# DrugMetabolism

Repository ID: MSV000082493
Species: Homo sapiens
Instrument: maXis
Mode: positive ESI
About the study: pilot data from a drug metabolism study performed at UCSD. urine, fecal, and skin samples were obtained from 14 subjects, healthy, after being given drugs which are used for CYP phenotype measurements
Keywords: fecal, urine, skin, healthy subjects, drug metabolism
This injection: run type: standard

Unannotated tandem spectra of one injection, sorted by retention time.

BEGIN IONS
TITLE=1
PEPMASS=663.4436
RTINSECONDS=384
439.202 16
495.266 46
496.269 17
551.327 64
552.332 22
553.333 7
607.391 70
608.393 25
609.395 7
663.453 100
END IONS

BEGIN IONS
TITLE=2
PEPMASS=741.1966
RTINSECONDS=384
239.091 22
281.052 22
299.061 100
300.063 37
355.067 35
359.029 44
429.088 64
503.109 66
504.108 46
505.106 23
END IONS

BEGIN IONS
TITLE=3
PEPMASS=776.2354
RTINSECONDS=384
223.059 19
225.038 22
285.007 37
299.064 36
355.071 37
359.029 23
371.101 100
373.098 31
429.090 21
445.114 58
END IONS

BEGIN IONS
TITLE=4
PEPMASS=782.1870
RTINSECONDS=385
253.195 11
283.048 9
301.059 10
356.069 21
357.062 16
372.108 14
373.098 11
446.128 11
663.457 16
782.190 100
END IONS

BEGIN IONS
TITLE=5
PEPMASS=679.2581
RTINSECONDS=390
337.103 18
338.110 15
365.138 100
366.141 37
367.143 11
382.025 10
421.730 10
424.829 10
626.066 11
663.445 16
END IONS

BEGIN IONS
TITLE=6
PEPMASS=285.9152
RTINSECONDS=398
215.893 21
233.901 39
238.878 19
243.881 34
245.881 19
261.893 100
263.888 23
279.902 22
281.905 27
284.295 17
END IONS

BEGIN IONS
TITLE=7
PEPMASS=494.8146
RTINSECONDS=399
318.789 18
336.805 33
363.789 19
381.797 22
409.791 18
426.786 23
471.808 17
487.819 19
489.809 100
490.808 19
END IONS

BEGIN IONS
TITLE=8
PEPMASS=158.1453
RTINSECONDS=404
102.089 100
116.967 83
117.952 55
133.969 55
149.937 87
END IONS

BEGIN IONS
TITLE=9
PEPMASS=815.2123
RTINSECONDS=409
221.084 15
239.095 31
240.099 13
281.052 13
299.059 30
355.071 100
356.073 28
357.065 12
415.032 19
503.108 15
END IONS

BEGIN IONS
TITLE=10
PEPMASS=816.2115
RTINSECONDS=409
221.083 11
239.094 17
281.050 19
299.059 20
355.069 100
356.068 26
357.069 19
359.023 16
415.043 12
503.110 13
END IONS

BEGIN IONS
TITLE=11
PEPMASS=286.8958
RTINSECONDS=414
220.867 29
222.860 35
233.899 41
234.900 35
238.878 56
245.881 42
261.891 73
262.896 29
263.887 100
281.898 48
END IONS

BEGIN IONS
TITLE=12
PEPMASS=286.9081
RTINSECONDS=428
217.879 28
230.864 29
233.897 48
234.895 27
261.889 76
262.890 28
263.888 100
265.887 29
279.904 46
281.902 37
END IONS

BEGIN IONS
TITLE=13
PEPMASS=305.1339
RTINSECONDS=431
234.888 60
236.906 67
244.902 82
246.869 60
251.888 78
252.901 64
262.888 82
263.892 56
282.898 100
303.133 64
END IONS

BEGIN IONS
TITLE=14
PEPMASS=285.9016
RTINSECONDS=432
215.887 11
228.888 12
233.897 43
238.877 18
243.883 37
245.879 18
251.910 16
261.895 100
263.889 40
279.903 32
END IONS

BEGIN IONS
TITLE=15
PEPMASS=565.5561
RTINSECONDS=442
209.115 14
237.112 15
282.279 66
283.280 21
293.174 15
299.306 22
310.311 100
311.313 20
327.341 18
563.465 19
END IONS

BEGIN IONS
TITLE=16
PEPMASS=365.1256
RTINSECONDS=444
115.964 63
140.101 70
146.032 77
208.859 63
220.852 70
340.797 100
350.297 83
354.827 90
363.161 70
363.226 73
END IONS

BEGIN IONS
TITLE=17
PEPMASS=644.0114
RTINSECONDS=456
176.993 9
248.915 8
285.863 9
287.883 9
290.915 8
414.697 9
492.776 11
549.677 12
599.054 8
644.009 100
END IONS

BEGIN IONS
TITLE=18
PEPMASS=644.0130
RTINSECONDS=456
249.008 6
448.776 5
486.688 6
523.463 6
547.176 5
562.709 6
568.206 6
585.139 6
618.520 6
644.010 100
END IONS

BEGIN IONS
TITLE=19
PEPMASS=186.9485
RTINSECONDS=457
117.953 13
128.945 43
136.945 12
145.924 42
145.950 21
146.952 18
153.947 24
163.935 100
163.958 18
181.944 27
END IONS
